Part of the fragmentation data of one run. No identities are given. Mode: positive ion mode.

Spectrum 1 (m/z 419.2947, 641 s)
Mass,int
108.0796,0.51
139.1070,0.46
141.0907,0.41
143.1026,0.43
164.1381,0.45
169.0550,0.44
181.0885,0.42
193.0861,0.41
237.1136,0.41
250.1865,0.59
263.1573,0.43
264.1544,0.41
271.1273,0.45
296.0040,0.47
307.1820,0.63
309.1743,0.45
317.2151,0.41
319.2231,0.54
417.1888,0.65
417.2582,0.46
417.2959,1.00
417.3430,0.92

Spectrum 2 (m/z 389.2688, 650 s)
Mass,int
112.1223,0.52
113.0262,0.56
117.9973,0.62
125.0907,0.52
139.0737,0.57
145.0995,0.55
151.0231,0.55
160.9074,0.53
164.1043,0.52
172.1219,0.57
188.9823,0.58
201.1313,0.65
275.1592,0.62
277.1801,0.53
329.1767,0.77
329.2042,0.56
331.1862,0.56
335.1424,0.53
343.1955,0.53
363.2968,0.60
372.3166,0.61
387.2322,1.00

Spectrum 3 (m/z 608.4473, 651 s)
Mass,int
107.0865,0.47
109.1021,0.39
123.1133,0.41
139.0365,0.39
158.9621,0.42
207.2150,0.42
266.2723,0.42
282.0300,0.50
282.3134,1.00
284.2889,0.48
285.0295,0.62
321.3367,0.43
337.1577,0.47
347.1754,0.42
359.2612,0.42
419.2469,0.56
433.4124,0.43
533.5278,0.43
534.3096,0.40
561.4922,0.45
594.6617,0.45
605.4142,0.60

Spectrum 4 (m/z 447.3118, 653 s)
Mass,int
156.1318,0.21
175.9640,0.23
181.0778,0.22
181.1636,0.23
189.0870,0.24
207.0888,0.24
233.1588,0.23
264.2013,0.23
267.1112,0.30
295.0460,0.23
317.1775,0.28
331.1729,0.27
337.1544,0.23
385.2715,0.21
387.2547,0.23
387.3178,0.22
389.3356,0.26
399.2466,0.27
401.2841,0.28
442.3800,0.21
445.2887,0.75
445.3640,1.00

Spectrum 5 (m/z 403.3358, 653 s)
Mass,int
119.0791,0.79
123.0450,0.91
151.0702,0.98
191.0957,0.89
197.0739,0.96
198.9953,0.81
223.0946,1.00
235.0835,0.81
239.7912,0.87
261.1131,0.98
263.1347,0.81
265.1403,0.81
275.1635,0.85
277.1381,0.85
317.1761,0.87
332.2133,0.96
343.2632,0.85
345.1317,0.83
345.2574,0.94
346.1493,0.89
348.2187,0.85
401.3058,0.87

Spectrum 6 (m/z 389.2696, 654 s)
Mass,int
121.9652,0.46
147.1134,0.48
149.0243,0.46
182.0402,0.46
201.1203,0.67
203.1010,0.48
232.1382,1.00
245.0838,0.62
249.1513,0.48
284.1092,0.63
291.1437,0.70
291.2388,0.64
299.1897,0.65
306.2297,0.56
327.1819,0.48
328.2628,0.45
331.1813,0.48
334.2508,0.54
343.2329,0.57
372.1828,0.56
387.1745,0.50
387.2359,0.80

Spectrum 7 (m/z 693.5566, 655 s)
Mass,int
137.0533,0.53
169.0832,0.50
193.0788,0.46
206.1418,0.50
222.1261,0.47
226.9435,0.84
279.1891,0.45
294.9429,0.46
419.3607,0.45
453.2246,0.47
523.6842,0.64
545.3848,0.51
599.5378,0.56
636.6025,0.47
667.8411,0.46
668.7570,0.46
669.0916,0.51
689.5562,0.57
690.7770,1.00
691.4265,0.76
691.5041,0.78
691.7891,0.52

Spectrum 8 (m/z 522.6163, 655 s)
Mass,int
109.1008,0.09
123.0734,0.09
123.1131,0.10
127.0711,0.10
133.0633,0.09
139.1138,0.09
239.0947,0.09
249.1796,0.09
270.3150,0.15
277.1157,0.09
284.2909,0.10
366.2283,0.12
369.1671,0.10
375.3382,0.09
375.3691,0.12
413.8317,0.11
433.1966,0.09
506.5594,0.09
519.3135,0.13
519.5158,0.11
520.3293,0.09
520.5806,1.00

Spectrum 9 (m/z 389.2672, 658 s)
Mass,int
121.0984,0.68
123.0777,0.69
149.0898,0.66
162.0406,0.60
163.1243,0.61
193.0869,0.62
193.1588,0.62
196.0548,0.57
207.1001,0.69
234.1804,0.54
251.1312,0.57
261.1443,0.52
262.1502,0.60
275.1149,0.59
278.1489,0.54
315.1781,1.00
329.1304,0.54
330.2201,0.55
331.1346,0.56
371.2347,0.61
373.1839,0.59
387.2413,0.95

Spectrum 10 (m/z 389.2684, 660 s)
Mass,int
116.0657,0.53
139.0335,0.58
149.0336,0.63
178.9778,0.52
179.0577,0.53
191.0700,0.58
207.0709,0.58
207.1425,0.70
237.0976,0.61
247.2503,0.52
249.1065,0.61
275.1191,0.63
275.1687,0.57
291.1497,0.62
303.2303,0.61
321.1605,0.59
326.9433,0.56
341.1664,0.73
347.2137,0.52
371.2185,0.63
387.1876,0.94
387.2271,1.00

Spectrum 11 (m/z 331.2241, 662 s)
Mass,int
127.0841,0.46
128.1184,0.53
128.9488,0.84
135.1141,0.65
150.0875,0.63
163.1392,0.51
177.1003,0.54
179.0631,0.33
184.0999,0.56
185.0788,0.77
189.0860,0.54
209.7604,0.39
213.1031,0.46
217.0818,0.58
235.1372,1.00
254.8694,0.63
266.8919,0.44
275.1324,0.32
288.7942,0.53
329.1532,0.72
329.1837,0.60
329.2291,0.77

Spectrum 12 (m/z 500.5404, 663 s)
Mass,int
119.0068,0.09
126.0630,0.08
158.9618,1.00
165.0923,0.09
226.9476,0.53
234.1555,0.09
263.1302,0.10
277.1400,0.09
295.2325,0.10
332.2624,0.08
373.8385,0.10
376.3248,0.10
401.3060,0.12
413.2297,0.10
413.3285,0.15
413.3892,0.09
431.2793,0.08
442.3317,0.09
497.5664,0.37
497.5716,0.35
498.4865,0.10
498.5665,0.23

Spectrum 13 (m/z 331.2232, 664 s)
Mass,int
103.9560,0.70
119.0851,0.85
121.0917,0.94
122.1013,0.77
127.0349,1.00
195.0941,0.68
222.8796,0.60
222.9598,0.13
235.0916,0.98
239.1157,0.70
240.2681,0.87
243.1862,0.32
273.1323,0.87
273.1685,0.55
274.1233,0.64
301.1581,0.60
329.1390,0.91
329.1787,0.87
329.2040,0.79

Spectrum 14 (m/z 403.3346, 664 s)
Mass,int
107.1068,0.65
113.0959,0.67
120.0754,0.61
153.0896,0.65
176.1164,0.65
177.0527,0.61
177.1030,0.59
178.9780,0.62
205.0882,0.64
217.1054,0.56
235.1252,0.58
248.1213,0.61
265.1533,0.59
267.1165,0.65
289.1801,0.59
306.1176,0.64
308.1477,0.70
331.2089,1.00
343.1793,0.72
400.3380,0.59
401.3026,0.80
401.7251,0.62

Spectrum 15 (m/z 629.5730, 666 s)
Mass,int
153.1510,0.30
193.0809,0.58
197.0672,0.28
199.1346,0.29
218.9175,0.27
226.9485,0.74
237.0240,0.29
292.0639,0.28
333.1678,0.32
361.2846,0.31
365.1537,0.28
376.2475,0.43
429.1737,0.28
491.3265,0.29
541.5214,0.50
541.5330,0.91
543.4417,0.32
563.3903,0.32
571.4567,0.38
598.8990,0.29
627.4100,0.45
627.5239,1.00

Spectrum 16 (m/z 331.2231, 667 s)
Mass,int
111.0769,0.78
124.0839,0.90
129.9880,0.66
132.9846,0.56
148.0726,0.59
161.0912,0.58
165.1662,0.49
173.0495,0.49
177.0257,0.73
192.1800,0.68
193.1220,0.93
205.1189,1.00
222.8879,0.46
227.1034,0.59
238.1649,0.54
240.2582,0.49
275.1186,0.46
276.1562,0.78
289.1387,0.61
291.0642,0.58
305.1529,0.58
329.1814,0.54

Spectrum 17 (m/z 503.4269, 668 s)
Mass,int
158.9696,0.18
165.1210,0.18
179.1436,0.21
183.0865,0.18
237.1077,0.21
249.1577,0.18
275.1598,0.24
285.1940,0.19
293.1306,0.27
301.1649,0.17
326.7250,0.20
335.1796,0.19
401.3393,0.19
457.4166,0.17
485.3911,0.30
498.2394,0.17
500.5174,1.00
501.3519,0.28
501.3613,0.24
501.3946,0.45
501.4645,0.22
501.5245,0.73

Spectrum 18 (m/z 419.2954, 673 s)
Mass,int
90.9714,0.43
99.0837,0.45
142.0570,0.49
151.1143,0.48
165.0907,0.78
169.0422,0.43
181.0511,0.48
207.1294,0.43
209.1049,0.43
233.2258,0.53
235.1325,0.44
237.1082,0.49
252.0507,0.51
259.1626,0.47
279.1631,0.56
303.1940,0.46
305.2151,0.48
331.2564,0.48
347.1967,0.61
386.6794,0.48
417.2743,1.00
417.3716,0.55

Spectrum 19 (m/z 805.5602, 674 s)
Mass,int
124.0472,0.31
158.9633,0.34
226.9487,0.91
276.2410,0.32
294.9345,0.39
303.1523,0.32
362.9286,0.64
377.3004,0.34
425.2514,0.32
430.9177,0.59
436.8923,0.32
450.2938,0.32
463.2807,0.32
479.3065,0.36
494.5594,1.00
508.5769,0.36
509.1979,0.37
559.5044,0.35
602.6490,0.32
739.5843,0.32
743.4053,0.32
802.5712,0.57

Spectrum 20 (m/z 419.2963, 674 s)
Mass,int
109.0606,0.54
111.0400,0.53
127.0332,0.48
142.1447,0.51
155.1138,0.58
158.9702,0.46
165.0574,0.52
217.0829,0.46
253.1610,0.47
263.1606,0.57
275.1900,0.51
279.1065,0.62
286.3049,0.45
291.1886,0.51
307.1193,0.45
313.1939,0.61
334.1898,0.45
347.7658,0.45
364.2739,0.48
417.2660,1.00
417.2984,0.77
417.3383,0.45

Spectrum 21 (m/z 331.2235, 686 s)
Mass,int
91.0527,0.82
123.1152,0.82
145.0013,0.71
149.0023,0.24
153.8788,0.90
155.8553,1.00
185.1360,0.61
193.0785,0.98
224.2727,0.96
229.1093,0.73
253.1791,0.73
273.1688,0.73
275.1670,0.80
277.1372,0.49
286.2500,0.82
299.0379,0.71
315.2038,0.57
329.1863,0.75

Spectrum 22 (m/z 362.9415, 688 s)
Mass,int
100.9407,0.13
137.0442,0.12
158.9636,0.52
215.0232,0.11
218.1221,0.12
219.1377,0.10
225.1505,0.11
226.9515,0.26
227.9485,0.17
248.1662,0.11
248.8307,0.11
261.1527,0.16
275.1613,0.11
291.1406,0.11
292.1436,0.12
293.1479,0.11
301.2154,0.14
302.1514,0.12
303.1577,0.15
360.2407,0.11
361.2312,0.64
361.2699,1.00

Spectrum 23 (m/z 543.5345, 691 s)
Mass,int
96.1112,0.34
107.9602,0.40
113.1330,0.40
130.1553,0.39
134.9999,0.42
136.1169,0.42
208.1543,0.43
226.9533,0.35
247.1653,0.62
254.2941,0.43
273.0428,0.35
320.1980,0.35
361.1258,0.41
455.3510,0.40
477.3848,0.48
485.3990,0.44
486.4155,0.36
494.5533,0.35
501.3799,0.38
511.3406,0.62
541.4270,0.66
541.5004,1.00

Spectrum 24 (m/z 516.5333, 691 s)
Mass,int
107.9696,0.63
158.9632,0.98
174.9461,0.59
221.1912,0.59
226.9517,0.76
244.0678,0.62
274.1721,0.56
291.1867,1.00
303.1781,0.65
319.1446,0.88
323.1395,0.57
339.1363,0.63
389.2019,0.59
403.3282,0.71
413.2518,0.57
429.3295,0.72
447.2883,0.56
459.3714,0.71
513.3459,0.76
514.4039,0.62
514.4288,0.73
514.5354,0.92

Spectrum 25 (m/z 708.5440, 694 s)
Mass,int
109.0675,0.11
115.0742,0.12
200.9499,0.11
226.9495,0.29
247.0936,0.13
302.1742,0.12
313.9606,0.14
382.2599,0.14
462.2902,0.14
484.8814,0.14
551.3315,0.24
552.3448,0.40
567.3788,0.13
607.3920,1.00
608.3975,0.40
609.4033,0.14
663.4586,0.71
664.4666,0.67
665.4557,0.19
704.5179,0.19
705.9760,0.13
706.4870,0.13

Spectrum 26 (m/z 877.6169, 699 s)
Mass,int
115.8984,0.06
149.9095,0.06
174.9322,0.06
211.1245,0.06
212.1210,0.10
213.1814,0.06
215.0900,0.07
215.1228,1.00
216.1237,0.21
217.0424,0.06
217.1019,0.36
218.2080,0.12
219.2040,0.06
226.9455,0.07
323.2933,0.07
381.1314,0.07
404.9056,0.06
607.0999,0.07
633.4701,0.06
649.5055,0.07
685.4461,0.09
875.6337,0.08

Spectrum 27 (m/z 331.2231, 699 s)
Mass,int
109.0642,0.58
123.0797,0.60
135.0980,0.37
147.0816,0.55
158.1044,0.40
165.0872,0.46
187.1043,0.55
191.0728,0.63
193.0723,0.24
203.1090,0.51
206.1155,0.45
218.1947,0.49
225.1614,0.50
229.1089,0.55
239.0786,0.69
240.2588,0.55
241.2686,1.00
263.1302,0.32
273.1486,0.32
275.1490,0.35
277.1533,0.33
316.2324,0.27

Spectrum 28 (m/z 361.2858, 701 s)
Mass,int
119.9799,0.33
123.0427,0.28
133.0980,0.28
158.9611,1.00
159.1355,0.30
162.1298,0.34
176.9740,0.37
193.0795,0.28
195.1005,0.28
217.0447,0.30
221.1249,0.30
226.9430,0.32
229.0448,0.33
233.1101,0.32
248.0942,0.30
263.1379,0.36
301.1732,0.29
321.9259,0.32
341.1754,0.36
343.1931,0.31
345.1279,0.32
359.2177,0.54

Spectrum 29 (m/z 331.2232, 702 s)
Mass,int
87.9203,1.00
104.0582,1.00
123.0386,0.73
132.9927,0.80
163.1074,0.38
170.1571,0.80
171.0436,0.61
175.0969,0.70
193.0741,0.54
207.1069,0.80
207.8666,0.70
231.0912,0.63
232.9254,0.11
234.1755,0.88
256.0994,0.59
271.0919,0.79
272.0858,0.21
273.1670,0.73
291.1281,0.52
303.1252,0.68
329.2026,0.46

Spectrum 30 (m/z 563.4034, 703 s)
Mass,int
93.0968,0.19
104.1110,0.13
147.0223,0.13
158.9634,0.45
191.1870,0.13
226.9501,1.00
282.3163,0.17
307.1500,0.20
313.1311,0.17
461.4029,0.16
469.3013,0.13
501.4287,0.15
502.2523,0.14
505.3840,0.13
525.3548,0.13
533.3319,0.13
560.4863,0.14
560.5469,0.14
561.1027,0.14
561.3415,0.30
561.3695,0.27
561.4999,0.16

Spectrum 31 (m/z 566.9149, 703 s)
Mass,int
153.0533,0.05
155.1042,0.07
158.9631,0.45
178.9872,0.05
226.2514,0.05
226.9519,1.00
227.9542,0.07
227.9762,0.05
251.1356,0.05
256.2697,0.06
265.1117,0.09
282.3209,0.08
284.2937,0.08
293.2510,0.05
440.9755,0.05
511.5793,0.07
563.3712,0.08
564.3800,0.16
564.6083,0.10
565.3109,0.09
565.3232,0.09
565.3680,0.12

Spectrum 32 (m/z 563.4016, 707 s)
Mass,int
124.0867,0.11
136.9972,0.09
137.1301,0.17
139.1113,0.09
158.9635,0.24
163.0734,0.09
179.1049,0.11
208.0693,0.09
226.9501,1.00
255.2864,0.09
282.2568,0.09
284.2969,0.12
285.2979,0.09
317.1646,0.09
378.2780,0.10
560.5115,0.12
560.5259,0.11
560.5443,0.11
561.2780,0.13
561.3401,0.18
561.4147,0.12
561.4423,0.14

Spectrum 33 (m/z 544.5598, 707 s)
Mass,int
111.0753,0.55
147.0819,0.56
151.1431,0.65
158.9584,0.71
159.1024,0.56
271.1134,0.61
289.0045,0.59
299.0759,0.60
308.1272,0.57
343.2732,0.66
375.2260,0.56
377.1562,0.60
425.2131,0.55
435.2408,0.67
490.9880,0.61
519.2884,0.59
526.3744,0.62
541.3296,1.00
541.3861,0.56
541.6164,0.56
542.5059,0.72
542.5756,0.83

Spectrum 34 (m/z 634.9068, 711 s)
Mass,int
158.9606,0.16
183.1315,0.08
203.1032,0.07
226.9486,1.00
241.9708,0.08
247.1407,0.07
253.1025,0.08
261.1032,0.07
301.1625,0.08
349.1705,0.09
362.9190,0.28
363.2355,0.11
375.0939,0.07
417.2057,0.08
451.1490,0.07
454.4992,0.07
560.5044,0.08
588.5399,0.08
631.3984,0.09
631.4890,0.12
631.5325,0.10
632.4994,0.13

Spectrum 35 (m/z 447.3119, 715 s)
Mass,int
109.0251,0.24
139.0716,0.30
151.0397,0.29
155.0664,0.24
158.9684,0.30
175.0303,0.26
178.9876,0.40
181.0856,0.44
183.0569,0.24
191.0707,0.25
218.0895,0.25
235.0923,0.49
235.1167,0.27
244.9313,0.29
261.1557,0.25
293.1419,0.25
313.0947,0.30
385.2982,0.25
445.2172,0.25
445.2701,0.84
445.3192,0.69
445.3619,1.00

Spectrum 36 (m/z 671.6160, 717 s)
Mass,int
109.1001,0.34
117.0936,0.37
124.1004,0.36
203.0874,0.37
209.0933,0.39
219.1023,0.34
226.9491,0.85
245.1935,0.37
283.2634,0.58
291.2226,0.36
303.2355,0.38
359.2542,0.53
362.9334,0.53
418.1682,0.35
498.9070,0.41
566.8967,0.35
668.4033,0.34
668.5963,0.46
669.4023,0.49
669.4550,0.61
669.5086,1.00
669.5856,0.93

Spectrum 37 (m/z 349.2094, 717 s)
Mass,int
75.9786,0.67
119.0075,0.49
121.0550,0.41
123.0825,0.46
149.0538,0.40
149.1049,0.56
151.0677,0.44
164.0719,0.54
169.0370,0.46
179.0587,0.43
191.1811,0.41
203.1129,0.43
208.2049,0.44
217.0507,0.55
247.1672,0.49
251.1189,0.49
275.1603,0.59
277.1216,0.41
281.1586,0.54
291.2362,0.59
292.1438,0.45
347.2058,1.00

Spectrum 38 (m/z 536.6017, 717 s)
Mass,int
109.1022,0.46
123.0472,0.47
156.1443,0.48
162.0614,0.53
178.9815,0.45
195.1145,0.51
223.9814,0.56
256.2657,0.72
268.2976,0.52
281.3088,0.57
282.3120,0.69
284.2899,0.82
309.1212,0.49
333.2299,0.52
417.2408,0.60
471.2704,0.59
479.1671,0.46
504.3187,0.46
520.5654,1.00
533.4746,0.55
534.3350,0.63
534.5978,0.74

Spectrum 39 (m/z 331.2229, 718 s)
Mass,int
109.0973,0.69
109.1128,1.00
127.0603,0.81
132.9881,0.59
159.0278,0.66
165.0909,0.81
171.8749,0.67
173.1323,0.53
175.0283,0.76
194.0847,0.71
198.1234,0.57
213.0755,0.79
236.1686,0.84
240.2604,0.57
259.1469,0.64
261.1534,0.86
263.1126,0.71
267.1150,0.59
273.1406,0.62
275.1442,0.62
302.1521,0.53
304.2072,0.66

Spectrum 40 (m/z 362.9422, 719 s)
Mass,int
122.0336,0.12
149.0877,0.12
158.9627,1.00
162.1043,0.14
165.0649,0.15
181.1259,0.11
191.0613,0.16
218.2279,0.12
226.9485,0.19
249.1813,0.12
250.1139,0.11
293.1309,0.13
295.1444,0.11
297.0196,0.11
301.1751,0.13
305.0992,0.11
347.1814,0.12
360.2050,0.18
361.1957,0.35
361.2246,0.62
361.2402,0.43
361.2663,0.78

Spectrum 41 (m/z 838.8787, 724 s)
Mass,int
133.0929,0.12
150.1316,0.12
177.1375,0.14
193.1087,0.13
216.1358,0.14
226.9478,0.32
294.9365,0.20
351.1352,0.13
362.9203,0.63
407.1810,0.12
430.9141,1.00
432.9086,0.13
437.2316,0.13
449.8865,0.14
473.0242,0.12
498.9000,0.19
522.5949,0.40
566.8795,0.20
632.6227,0.13
655.6182,0.12
702.8627,0.24
836.7570,0.15

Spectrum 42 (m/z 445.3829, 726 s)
Mass,int
68.0051,0.78
147.1152,0.52
167.1007,0.51
175.0269,0.51
179.1029,0.64
185.1165,0.56
211.0016,0.52
277.0967,0.51
278.1712,0.49
286.2997,0.54
293.1226,0.49
328.1786,0.63
345.1888,0.88
361.2593,0.64
363.2467,0.53
373.2419,0.56
377.1783,0.51
377.2942,0.57
403.2897,0.61
443.0432,0.54
443.2628,0.64
443.3056,1.00

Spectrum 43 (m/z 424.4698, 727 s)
Mass,int
102.1113,0.12
172.1033,0.12
172.1671,1.00
173.1720,0.17
176.9915,0.11
182.1927,0.10
183.2042,0.12
186.1794,0.10
200.1994,0.56
216.9262,0.10
217.0347,0.10
228.2348,0.27
237.1109,0.11
256.2599,0.33
257.1431,0.10
277.1696,0.10
288.8886,0.12
295.1537,0.11
302.1809,0.13
322.3278,0.10
363.2050,0.10
397.2491,0.11

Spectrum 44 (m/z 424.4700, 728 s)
Mass,int
122.9520,0.05
154.1548,0.06
163.0813,0.05
172.1686,1.00
173.1707,0.25
173.1987,0.04
186.1859,0.08
200.2013,0.17
201.2047,0.06
225.0725,0.04
228.2290,0.07
235.1339,0.08
269.1477,0.06
284.3341,0.05
292.1364,0.05
307.2582,0.04
357.1627,0.04
358.2506,0.05
368.2652,0.04
387.1639,0.04
415.7531,0.05
422.2760,0.04

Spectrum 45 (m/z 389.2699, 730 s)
Mass,int
181.0834,0.43
207.1467,0.40
249.1454,0.40
261.1500,0.75
277.1352,0.99
288.2314,0.44
292.3653,0.40
301.1632,0.40
301.2220,0.42
317.2085,0.44
319.1185,0.48
321.1393,0.42
329.1373,0.43
329.2023,0.46
331.1900,0.65
331.2344,0.47
345.1506,0.47
345.2061,0.41
373.2336,0.47
387.1884,0.44
387.2324,1.00
387.2725,0.42

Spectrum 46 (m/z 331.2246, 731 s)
Mass,int
92.0567,0.50
109.1002,0.48
123.0782,0.52
123.1290,0.67
125.0958,0.45
135.0479,0.65
139.0696,0.55
175.1572,0.62
179.1094,0.45
203.0960,0.12
219.1053,0.61
225.1448,0.50
231.0878,0.61
240.2724,0.86
259.1498,0.44
278.0868,0.58
287.1678,0.23
323.6856,0.26
329.1877,1.00
329.2202,0.68

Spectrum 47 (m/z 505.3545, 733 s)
Mass,int
116.0527,0.31
153.0610,0.31
193.0827,0.48
217.0980,0.32
241.2827,0.35
256.2518,0.32
263.1159,0.30
268.3167,0.31
305.1779,0.30
307.2083,0.50
313.2437,0.30
331.1989,0.34
358.2293,0.33
403.2250,0.32
445.4968,0.33
480.7901,0.31
502.3583,0.52
502.3932,0.35
503.2913,1.00
503.3340,0.84
503.4145,0.68
503.6602,0.35

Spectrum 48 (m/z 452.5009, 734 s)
Mass,int
151.1516,0.41
175.1446,0.37
177.1602,0.44
193.0772,0.66
210.2152,0.39
214.2223,0.44
226.2536,0.37
226.9509,0.39
228.2314,1.00
236.0994,0.45
242.2786,0.53
249.0398,0.41
254.2929,0.41
256.2652,0.75
284.2923,0.42
301.2298,0.41
316.2176,0.42
322.2132,0.42
385.2770,0.72
393.1894,0.38
450.2900,0.54
450.4309,0.49

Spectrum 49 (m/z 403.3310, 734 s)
Mass,int
115.0676,0.54
123.0409,1.00
172.1155,0.58
179.0994,0.52
181.0786,0.56
193.0800,0.57
219.1002,0.86
221.0989,0.54
235.1303,0.48
237.1429,0.49
247.0618,0.57
255.1607,0.48
261.1523,0.73
276.0238,0.49
277.1426,0.48
277.1824,0.58
347.2181,0.52
347.2550,0.49
361.2465,0.87
365.2714,0.51
387.3073,0.49
401.3097,0.58

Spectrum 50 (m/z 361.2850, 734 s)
Mass,int
95.9063,0.26
111.9736,0.26
118.9623,0.24
119.0796,0.32
137.1148,0.22
158.9625,1.00
171.9797,0.24
178.9875,0.27
190.9865,0.38
217.0838,0.26
226.9501,0.26
227.0279,0.33
235.0898,0.22
235.1273,0.26
249.1561,0.33
261.0640,0.41
268.3174,0.37
294.1283,0.25
302.1667,0.28
303.2021,0.31
359.1349,0.24
359.2553,0.22

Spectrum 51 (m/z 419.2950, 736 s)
Mass,int
112.0666,0.40
123.0811,0.37
149.0135,0.41
218.9240,0.37
224.1348,0.40
245.1733,0.36
255.1585,0.35
257.1285,0.43
278.1515,0.40
279.1234,0.40
285.0721,0.39
293.1370,0.38
353.1298,0.36
359.2247,0.43
359.2678,0.35
361.1679,0.38
377.1947,0.36
379.1842,0.35
417.2506,0.51
417.2562,0.82
417.3008,1.00
417.3387,0.58

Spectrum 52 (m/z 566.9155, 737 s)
Mass,int
102.0541,0.06
158.9637,0.21
209.0896,0.06
226.9522,1.00
227.9547,0.12
256.2815,0.06
282.3150,0.09
284.2995,0.09
299.2777,0.06
307.2008,0.06
362.2042,0.07
417.3766,0.07
496.2451,0.06
501.3972,0.09
510.5619,0.08
511.5562,0.06
563.3815,0.07
564.3759,0.08
564.4050,0.06
564.6223,0.11
565.2958,0.08
565.3652,0.08

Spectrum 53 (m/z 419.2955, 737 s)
Mass,int
69.9797,0.64
155.0666,0.55
164.1082,0.67
177.0834,0.54
187.1496,0.55
235.1334,0.62
245.1259,0.57
247.0868,0.61
279.1528,0.61
283.2227,0.56
317.1846,0.64
317.2241,0.61
357.3605,0.54
359.2222,0.58
360.2220,0.57
361.2699,0.70
363.2125,0.61
373.2919,0.61
401.2686,0.69
417.1940,1.00
417.2592,0.88
417.2884,0.89

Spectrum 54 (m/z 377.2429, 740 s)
Mass,int
130.9708,0.31
165.0800,0.29
173.0175,0.31
193.0815,0.28
207.1346,0.26
221.1038,0.29
230.0898,0.27
235.0922,0.28
235.1321,0.30
239.1255,0.30
239.8462,0.26
247.1572,0.31
249.1230,0.31
262.1407,0.31
275.1652,0.33
277.1806,0.26
307.1012,0.31
318.1262,0.31
359.2549,0.47
375.2139,0.29
375.2473,1.00
375.2876,0.50

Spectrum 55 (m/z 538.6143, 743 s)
Mass,int
158.9630,0.93
185.1582,0.43
193.0819,0.39
200.9444,0.44
254.2809,0.64
256.2613,1.00
257.2672,0.62
270.3249,0.40
282.3091,0.73
284.2932,0.85
286.3071,0.44
321.1265,0.42
337.0387,0.40
339.1454,0.41
349.1505,0.44
450.5091,0.40
493.5573,0.39
495.2635,0.60
535.2899,0.61
535.3255,0.54
536.5624,0.86
536.5958,0.54

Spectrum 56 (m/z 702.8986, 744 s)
Mass,int
69.9230,0.06
123.0391,0.06
140.1399,0.07
158.9614,0.18
223.0596,0.06
226.9511,1.00
248.1984,0.06
294.9424,0.09
337.1555,0.07
351.1452,0.06
355.3687,0.06
362.9260,0.31
364.9397,0.07
392.2947,0.06
392.9087,0.07
432.9502,0.06
475.0687,0.06
583.3898,0.06
699.6311,0.07
699.9471,0.06
700.5854,0.08
700.6672,0.11

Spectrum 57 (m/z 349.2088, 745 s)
Mass,int
109.0796,0.80
111.0802,0.82
123.0497,0.68
123.1138,1.00
124.1162,0.73
125.0181,0.84
175.0259,0.68
180.1502,0.63
181.0811,0.68
193.0410,0.73
226.1050,0.82
235.1234,0.91
243.1074,0.73
254.1190,1.00
277.2119,0.96
280.1957,0.64
291.1271,0.71
291.1566,0.71
291.1962,0.63
302.1144,0.98
347.1138,0.86
347.2071,0.63

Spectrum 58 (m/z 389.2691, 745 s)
Mass,int
117.0289,0.45
123.0339,0.48
123.1134,0.44
133.0291,0.46
140.9110,0.49
166.0869,0.51
169.1171,0.45
173.0769,0.43
181.0867,0.47
181.1233,0.46
202.0052,0.45
202.7810,0.49
215.1231,0.45
248.1035,0.42
257.1541,0.46
287.1473,0.46
293.1822,0.45
298.8358,0.65
331.1861,0.81
335.2092,0.54
373.2355,0.56
387.2362,1.00

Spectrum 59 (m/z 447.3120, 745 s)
Mass,int
107.9634,0.27
109.1021,0.20
175.9524,0.17
179.0693,0.17
195.0699,0.21
197.0459,0.17
203.1071,0.18
204.2405,0.17
231.0906,0.22
233.1038,0.20
254.1055,0.18
277.1295,0.18
313.1726,0.21
319.2353,0.20
327.8093,0.20
334.1678,0.17
359.2564,0.27
389.1762,0.25
399.2253,0.31
445.2412,0.24
445.2799,0.70
445.3618,1.00

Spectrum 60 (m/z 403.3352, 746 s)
Mass,int
112.0469,0.62
135.0038,0.50
179.0639,0.49
190.1586,0.51
191.0324,0.48
204.1096,0.49
237.0979,0.52
261.1818,0.55
265.1078,0.88
275.1568,0.62
277.1513,0.47
293.1371,0.50
324.2227,0.60
335.1436,0.49
335.2238,0.80
341.2490,0.59
345.2018,0.58
361.2599,0.48
384.3772,0.49
401.1992,0.55
401.2365,0.50
401.2944,1.00

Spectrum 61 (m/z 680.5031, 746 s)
Mass,int
129.1054,0.58
154.1411,0.58
197.0375,0.62
226.9463,0.85
258.2884,0.56
289.1763,0.56
290.2484,0.52
307.1401,0.51
345.1685,0.58
393.1718,0.52
432.3236,0.69
448.9136,0.57
461.2906,0.54
495.2751,0.89
545.3950,0.54
551.3254,0.91
607.3867,1.00
611.3578,0.54
677.4425,0.54
677.5264,0.52
678.4614,0.69
678.5267,0.58

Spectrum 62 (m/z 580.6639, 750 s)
Mass,int
195.1043,0.46
226.9526,0.46
240.9712,0.30
242.9238,0.46
243.9507,0.46
254.2864,1.00
255.2897,0.54
256.2598,0.61
282.3145,0.88
283.3217,0.37
295.1227,0.39
309.1637,0.31
379.2959,0.32
492.5500,0.49
493.5558,0.30
494.5672,0.42
510.5688,0.44
511.1560,0.33
520.6066,0.34
578.3520,0.45
578.4274,0.59
578.6212,0.67

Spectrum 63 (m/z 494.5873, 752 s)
Mass,int
123.0740,0.32
149.1003,0.29
149.1271,0.35
158.9640,0.98
172.1151,0.28
188.1116,0.29
226.9485,1.00
233.1107,0.29
240.2683,0.47
256.2555,0.45
270.3197,0.50
270.9773,0.29
273.1407,0.28
277.1796,0.60
284.2941,0.29
357.2384,0.47
361.2734,0.30
382.2350,0.31
431.3198,0.29
440.3531,0.37
478.5370,0.42
492.3015,0.45

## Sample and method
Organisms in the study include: Acropora, Porites
Acquired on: maXis
Transect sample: C
Setting: Starbuck island
Method: maXis qTOF positive mode
Extract: 70% methanol
Material: coral or algae tissue disc
Study: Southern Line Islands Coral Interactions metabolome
